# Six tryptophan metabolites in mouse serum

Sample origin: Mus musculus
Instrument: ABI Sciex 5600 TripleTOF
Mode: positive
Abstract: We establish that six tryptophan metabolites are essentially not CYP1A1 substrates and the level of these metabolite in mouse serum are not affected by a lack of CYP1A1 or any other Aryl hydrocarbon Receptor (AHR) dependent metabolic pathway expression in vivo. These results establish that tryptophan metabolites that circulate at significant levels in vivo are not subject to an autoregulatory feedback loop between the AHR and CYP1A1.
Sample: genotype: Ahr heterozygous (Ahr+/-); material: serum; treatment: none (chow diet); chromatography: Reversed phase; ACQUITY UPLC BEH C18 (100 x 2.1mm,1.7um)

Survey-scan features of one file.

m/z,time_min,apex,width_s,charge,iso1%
186.958,9.41,1.8e2,28,-,-
533.315,9.41,1.7e2,16,-,-
84.994,9.41,1.7e2,39,-,-
237.106,9.41,1.4e2,28,-,-
143.958,9.41,1.4e2,28,-,-
309.164,9.41,1.3e2,13,-,-
191.104,9.41,1.2e2,39,-,-
114.971,9.41,8.5e1,26,-,-
84.959,9.41,8.1e1,36,-,-
538.279,9.45,8.1e2,28,-,-
539.282,9.45,4.9e2,21,-,-
324.183,9.45,4.4e2,16,-,-
560.260,9.45,4.0e2,21,-,-
237.111,9.45,3.7e2,18,-,-
777.759,9.45,3.4e2,18,3,151
327.142,9.45,3.1e2,13,-,-
126.961,9.45,2.5e2,39,-,-
349.181,9.45,2.4e2,16,-,-
309.129,9.45,2.2e2,13,-,-
383.243,9.45,2.2e2,10,-,-
458.332,9.45,1.9e2,18,-,-
307.153,9.45,1.7e2,31,-,-
236.938,9.45,1.5e2,18,-,-
100.956,9.45,7.0e1,23,-,-
346.196,9.50,3.3e2,16,-,-
119.085,9.50,3.0e2,8,-,-
56.011,9.50,1.6e2,163,-,-
295.150,9.54,1.0e3,13,-,-
498.286,9.54,8.6e2,23,-,-
369.187,9.54,3.6e2,13,-,-
427.238,9.54,2.4e2,16,-,-
639.352,9.54,1.5e2,10,-,-
424.763,9.54,1.5e2,10,-,-
329.192,9.54,1.4e2,34,-,-
405.260,9.54,1.0e2,10,-,-
669.400,9.58,6.1e2,18,-,-
237.146,9.58,2.7e2,41,-,-
335.205,9.58,1.3e2,10,-,-
831.488,9.58,1.1e2,10,-,-
251.125,9.63,3.6e2,13,-,-
161.096,9.63,1.5e2,41,-,-
713.424,9.71,7.3e2,10,1,40
215.127,9.71,5.9e2,16,-,-
223.095,9.71,3.4e2,10,-,-
315.177,9.71,1.7e2,23,-,-
857.472,9.71,1.6e2,16,-,-
309.205,9.71,1.2e2,21,-,-
225.147,9.76,1.1e3,13,-,-
299.123,9.76,9.9e2,8,-,-
566.297,9.76,9.8e2,13,-,-
551.338,9.76,8.2e2,18,1,39
317.088,9.76,7.0e2,13,-,-
333.885,9.76,5.5e2,13,-,-
368.208,9.76,5.4e2,16,-,-
496.270,9.76,5.0e2,23,-,-
288.037,9.76,5.0e2,10,-,-
507.310,9.76,4.5e2,23,1,33
319.084,9.76,3.0e2,18,-,-
858.969,9.76,2.7e2,13,-,-
980.105,9.76,2.5e2,13,-,-
786.594,9.76,2.4e2,21,-,-
449.250,9.76,2.3e2,16,-,-
235.130,9.76,2.2e2,13,-,-
981.816,9.76,2.0e2,21,-,-
357.217,9.76,1.6e2,16,-,-
981.236,9.76,1.5e2,18,1,63
221.115,9.76,1.2e2,16,-,-
763.745,9.76,1.1e2,10,-,-
757.453,9.80,6.6e2,18,1,39
297.166,9.80,6.2e2,8,-,-
413.176,9.80,4.7e2,13,-,-
979.956,9.80,2.7e2,16,-,-
417.244,9.80,2.6e2,16,-,-
223.132,9.80,2.6e2,28,-,-
981.672,9.80,1.6e2,21,-,-
859.087,9.80,1.5e2,18,-,-
71.929,9.80,1.5e2,31,-,-
195.136,9.80,1.4e2,13,-,-
390.223,9.84,5.2e2,21,2,46
762.301,9.84,1.1e2,18,-,-
90.507,9.84,8.8e1,36,-,-
328.180,9.89,1.0e3,16,-,-
369.187,9.89,4.3e2,21,-,-
536.263,9.89,4.2e2,16,-,-
139.111,9.89,3.8e2,26,-,-
195.099,9.89,2.5e2,16,-,-
497.272,9.89,2.1e2,21,-,-
973.806,9.89,2.0e2,18,-,-
979.805,9.89,1.9e2,16,-,-
387.742,9.89,1.6e2,13,-,-
514.282,9.93,1.0e3,13,1,25
595.365,9.93,9.8e2,18,1,31
932.070,9.93,8.1e2,10,-,-
974.252,9.93,4.6e2,18,-,-
335.126,9.93,3.2e2,21,-,-
253.143,9.93,1.8e2,16,-,-
239.090,9.93,1.3e2,18,-,-
119.086,9.93,1.0e2,21,-,-
931.767,9.97,1.2e3,16,-,-
931.969,9.97,1.1e3,10,-,-
931.866,9.97,1.1e3,10,-,-
931.664,9.97,7.8e2,10,2,65
311.146,9.97,6.5e2,10,-,-
847.243,9.97,6.4e2,13,-,-
412.236,9.97,6.2e2,13,2,38
350.253,9.97,4.2e2,16,-,-
973.693,9.97,2.3e2,21,-,-
163.075,9.97,1.8e2,21,-,-
279.158,9.97,1.7e2,39,-,-
186.956,9.97,1.4e2,31,-,-
186.222,9.97,8.1e1,18,-,-
801.480,10.02,3.5e2,13,-,-
409.759,10.02,2.9e2,10,-,-
171.100,10.02,2.5e2,16,-,-
313.142,10.02,2.3e2,23,-,-
401.246,10.02,2.2e2,16,-,-
329.195,10.02,1.6e2,23,-,-
108.081,10.02,1.4e2,21,-,-
639.392,10.06,7.7e2,21,-,-
389.251,10.06,6.6e2,13,-,-
618.337,10.06,2.8e2,23,-,-
167.107,10.06,1.6e2,21,-,-
787.599,10.06,1.6e2,23,-,-
55.009,10.15,1.4e2,31,-,-
683.417,10.19,5.0e2,21,-,-
786.593,10.19,2.5e2,16,-,-
267.123,10.19,1.4e2,21,-,-
971.810,10.23,1.1e3,13,-,-
425.168,10.23,9.2e2,8,-,-
875.329,10.23,7.6e2,8,-,-
978.248,10.23,6.2e2,8,-,-
875.028,10.23,6.0e2,10,-,-
946.470,10.23,5.9e2,10,-,-
847.695,10.23,4.8e2,13,-,-
875.428,10.23,4.5e2,10,-,-
977.473,10.23,3.7e2,16,-,-
978.472,10.23,3.7e2,8,-,-
413.264,10.23,3.5e2,21,-,-
936.162,10.23,3.2e2,16,-,-
968.705,10.23,3.2e2,18,-,-
353.204,10.23,2.6e2,10,-,-
156.966,10.23,2.3e2,13,-,-
117.934,10.23,2.3e2,31,-,-
124.086,10.23,2.1e2,34,-,-
433.275,10.23,1.5e2,10,-,-
211.133,10.28,1.4e3,10,-,-
845.514,10.28,1.4e3,13,1,24
233.114,10.28,1.3e3,10,-,-
846.337,10.28,6.3e2,13,-,-
932.766,10.28,6.0e2,10,-,-
934.365,10.28,4.5e2,16,-,-
932.968,10.28,3.7e2,13,1,80
946.772,10.28,2.6e2,8,-,-
981.579,10.28,1.2e2,18,-,-
383.204,10.32,1.3e3,10,-,-
950.130,10.32,8.2e2,13,-,-
950.360,10.32,6.4e2,21,-,-
934.073,10.32,4.7e2,13,-,-
934.168,10.32,4.3e2,18,2,113
934.469,10.32,3.7e2,23,-,-
934.271,10.32,3.1e2,16,2,126
255.159,10.32,2.1e2,16,-,-
849.518,10.32,2.0e2,13,-,-
849.153,10.32,1.9e2,21,-,-
251.127,10.32,1.8e2,39,-,-
98.961,10.32,1.6e2,85,-,-
82.997,10.32,9.5e1,23,-,-
727.443,10.36,6.0e2,13,1,39
977.033,10.36,2.3e2,23,-,-
295.152,10.40,1.1e3,18,1,22
226.180,10.45,8.2e2,8,-,-
361.187,10.49,1.2e3,13,-,-
397.230,10.49,2.1e2,18,-,-
975.250,10.53,1.7e3,8,-,-
976.578,10.53,1.7e3,10,1,40
988.259,10.53,1.7e3,16,3,130
875.727,10.53,1.5e3,16,-,-
975.582,10.53,1.3e3,13,-,-
875.627,10.53,1.3e3,8,-,-
875.825,10.53,1.3e3,10,-,-
972.476,10.53,1.3e3,13,1,81
873.927,10.53,1.3e3,8,-,-
875.925,10.53,1.2e3,18,-,-
874.027,10.53,1.1e3,8,-,-
875.521,10.53,1.1e3,10,-,-
988.149,10.53,1.0e3,10,3,217
976.910,10.53,9.2e2,13,-,-
975.915,10.53,8.9e2,13,-,-
983.579,10.53,7.1e2,13,-,-
877.825,10.53,6.7e2,13,-,-
981.471,10.53,6.6e2,18,-,-
978.027,10.53,6.0e2,13,3,106
960.584,10.53,5.9e2,13,-,-
875.332,10.53,5.9e2,18,-,-
978.797,10.53,5.7e2,16,1,38
874.128,10.53,5.7e2,16,-,-
978.249,10.53,5.1e2,21,3,90
988.034,10.53,4.6e2,23,-,-
996.684,10.53,4.5e2,23,-,-
991.049,10.53,4.2e2,13,-,-
960.355,10.53,4.2e2,13,-,-
990.349,10.53,3.9e2,13,-,-
979.924,10.53,3.6e2,18,-,-
982.687,10.53,3.5e2,10,-,-
994.695,10.53,3.4e2,18,-,-
984.015,10.53,2.9e2,18,3,195
993.480,10.53,2.7e2,13,-,-
987.465,10.53,2.7e2,18,-,-
983.471,10.53,2.4e2,18,-,-
983.033,10.53,1.7e2,16,3,205
956.581,10.58,1.6e3,8,-,-
974.581,10.58,1.4e3,23,1,70
974.804,10.58,1.3e3,28,3,135
975.027,10.58,1.1e3,26,3,155
877.731,10.58,6.8e2,16,1,72
975.681,10.58,6.7e2,13,3,165
981.022,10.58,5.4e2,21,1,67
985.357,10.58,5.3e2,16,-,-
977.247,10.58,4.8e2,34,3,144
980.133,10.58,4.5e2,18,-,-
997.120,10.58,4.3e2,16,-,-
981.242,10.58,4.1e2,26,3,120
877.422,10.58,3.8e2,13,-,-
987.686,10.58,3.8e2,16,-,-
979.358,10.58,3.7e2,28,-,-
877.223,10.58,3.6e2,21,-,-
980.013,10.58,3.3e2,18,3,206
985.235,10.58,3.1e2,21,-,-
994.571,10.58,3.1e2,16,-,-
983.134,10.58,2.9e2,21,-,-
987.030,10.58,2.8e2,13,-,-
982.704,10.58,2.6e2,21,-,-
996.120,10.58,2.5e2,21,-,-
989.798,10.58,2.5e2,13,-,-
981.692,10.58,2.3e2,16,3,160
979.460,10.62,5.1e2,18,1,53
966.582,10.62,4.7e2,16,-,-
980.233,10.62,2.8e2,21,3,210
990.255,10.62,2.0e2,23,-,-
985.462,10.62,2.0e2,21,-,-
986.478,10.66,5.7e2,13,3,92
977.236,10.66,3.9e2,23,-,-
978.585,10.66,3.1e2,21,3,158
992.806,10.66,2.9e2,21,-,-
986.119,10.66,2.2e2,36,-,-
982.138,10.66,1.6e2,10,-,-
971.248,10.71,1.3e3,8,-,-
971.472,10.71,6.7e2,10,-,-
968.027,10.71,6.3e2,13,-,-
971.356,10.75,1.3e3,10,-,-
974.468,10.75,1.0e3,23,-,-
974.350,10.75,9.5e2,10,3,137
974.239,10.75,7.4e2,21,-,-
971.809,10.75,3.1e2,34,-,-
125.095,10.79,1.5e3,8,-,-
313.140,10.79,1.3e3,10,-,-
974.916,10.84,1.6e3,28,-,-
653.403,10.84,8.4e2,10,-,-
302.175,10.84,6.1e2,13,-,-
326.101,10.84,5.7e2,21,-,-
983.692,10.84,4.1e2,18,-,-
991.799,10.84,3.7e2,21,-,-
609.379,10.84,2.6e2,18,-,-
319.158,10.88,1.6e3,16,-,-
124.964,10.88,7.3e2,18,-,-
464.279,10.88,6.3e2,10,-,-
117.934,10.88,2.4e2,28,-,-
325.162,10.92,4.6e2,18,-,-
989.474,10.92,3.8e2,47,-,-
277.141,10.97,5.5e2,13,-,-
990.913,10.97,3.5e2,28,-,-
697.430,10.97,2.8e2,18,-,-
988.039,10.97,2.0e2,31,-,-
984.357,11.01,1.1e3,10,3,110
986.694,11.01,5.9e2,10,3,116
984.246,11.01,5.4e2,18,-,-
988.578,11.01,4.4e2,13,-,-
984.138,11.01,4.2e2,10,3,226
987.583,11.01,3.5e2,13,-,-
988.691,11.01,3.5e2,23,-,-
989.357,11.01,3.4e2,16,-,-
990.462,11.01,3.2e2,8,-,-
988.906,11.01,2.9e2,16,-,-
986.236,11.01,2.7e2,16,-,-
973.366,11.01,2.4e2,13,-,-
993.679,11.01,1.5e2,23,-,-
375.201,11.05,1.7e3,8,-,-
253.142,11.05,1.5e3,10,-,-
383.204,11.05,8.1e2,34,-,-
357.190,11.05,5.2e2,16,-,-
419.229,11.05,4.4e2,10,-,-
217.106,11.05,2.9e2,21,-,-
991.351,11.05,2.3e2,18,-,-
977.465,11.05,1.5e2,10,-,-
289.140,11.10,7.1e2,16,-,-
498.286,11.14,6.3e2,18,-,-
516.297,11.14,5.0e2,10,-,-
462.266,11.18,9.8e2,10,-,-
392.285,11.18,9.0e2,10,-,-
229.143,11.18,8.2e2,10,-,-
480.277,11.18,8.1e2,10,-,-
420.256,11.18,6.0e2,13,1,27
741.458,11.18,4.8e2,18,-,-
404.239,11.18,4.6e2,16,-,-
335.123,11.18,4.0e2,26,-,-
538.280,11.18,3.9e2,18,-,-
560.262,11.18,3.8e2,10,-,-
233.116,11.18,3.2e2,10,-,-
237.147,11.18,3.1e2,13,-,-
785.486,11.18,2.8e2,16,-,-
295.148,11.18,2.8e2,18,-,-
987.813,11.18,2.7e2,10,-,-
392.228,11.18,2.6e2,18,-,-
990.581,11.18,2.2e2,21,-,-
113.962,11.18,2.2e2,13,-,-
235.132,11.18,1.9e2,10,-,-
211.132,11.18,1.6e2,13,-,-
987.596,11.18,1.5e2,18,-,-
72.937,11.18,1.3e2,34,-,-
186.956,11.18,1.2e2,13,-,-
428.113,11.22,4.9e2,10,-,-
277.140,11.22,4.9e2,13,-,-
426.249,11.22,4.1e2,10,-,-
275.125,11.22,2.8e2,16,-,-
245.079,11.22,1.2e2,21,-,-
987.936,11.22,1.2e2,13,-,-
55.934,11.22,8.9e1,54,-,-
82.997,11.22,6.5e1,23,-,-
78.999,11.22,5.3e1,23,-,-
209.117,11.27,7.2e2,8,-,-
283.152,11.27,2.7e2,36,-,-
445.786,11.35,1.2e2,18,-,-
470.277,11.40,3.4e2,18,-,-
271.094,11.40,1.8e2,10,-,-
171.101,11.40,1.5e2,10,-,-
447.293,11.40,1.4e2,13,-,-
71.929,11.40,1.3e2,34,-,-
309.168,11.44,7.8e2,13,-,-
441.210,11.44,3.6e2,28,-,-
499.288,11.44,2.7e2,18,-,-
467.799,11.44,2.3e2,13,-,-
981.810,11.44,2.0e2,23,-,-
190.932,11.44,1.6e2,26,-,-
244.191,11.44,1.4e2,10,-,-
53.013,11.44,1.4e2,52,-,-
161.095,11.44,1.3e2,31,-,-
311.146,11.48,6.7e2,10,-,-
873.538,11.48,9.6e1,21,-,-
85.940,11.48,9.2e1,26,-,-
492.287,11.53,3.4e2,16,-,-
481.297,11.53,1.4e2,13,-,-
158.961,11.57,9.8e2,39,-,-
409.184,11.57,3.3e2,10,-,-
235.130,11.57,3.1e2,10,-,-
321.130,11.57,3.0e2,13,-,-
143.958,11.57,2.7e2,16,-,-
335.126,11.57,2.5e2,49,-,-
369.223,11.57,2.5e2,18,-,-
968.576,11.57,2.2e2,21,-,-
403.231,11.57,2.2e2,18,-,-
331.207,11.57,2.2e2,23,-,-
514.302,11.57,2.0e2,16,-,-
149.023,11.57,1.9e2,41,-,-
970.806,11.57,1.6e2,18,-,-
263.162,11.57,1.6e2,16,-,-
651.388,11.57,1.5e2,23,-,-
56.011,11.57,1.3e2,98,-,-
257.175,11.61,1.0e3,8,-,-
351.179,11.61,1.9e2,16,-,-
55.009,11.61,1.6e2,80,-,-
195.101,11.61,1.0e2,13,-,-
339.177,11.66,1.3e3,13,-,-
237.148,11.70,1.6e3,10,-,-
277.141,11.70,1.6e3,23,-,-
181.085,11.70,9.6e2,10,-,-
552.328,11.74,9.8e2,8,1,30
574.308,11.74,6.0e2,10,-,-
112.955,11.74,5.4e2,65,-,-
130.966,11.74,5.0e2,83,-,-
711.445,11.74,4.3e2,16,-,-
755.474,11.74,4.1e2,13,-,-
366.139,11.74,3.9e2,21,-,-
226.180,11.74,3.6e2,16,-,-
520.336,11.74,3.0e2,49,-,-
162.076,11.74,2.5e2,34,-,-
211.169,11.74,2.4e2,16,-,-
140.068,11.74,2.3e2,41,-,-
89.939,11.74,1.9e2,49,-,-
239.091,11.74,1.7e2,26,-,-
53.844,11.74,1.5e2,18,-,-
371.205,11.79,9.1e2,10,-,-
442.127,11.79,6.5e2,10,-,-
799.502,11.79,4.9e2,13,-,-
411.244,11.79,4.9e2,16,-,-
999.712,11.79,2.8e2,13,-,-
369.224,11.79,2.2e2,16,-,-
351.213,11.79,1.9e2,36,-,-
208.943,11.79,1.9e2,34,-,-
115.964,11.79,1.7e2,23,-,-
487.302,11.79,1.3e2,16,-,-
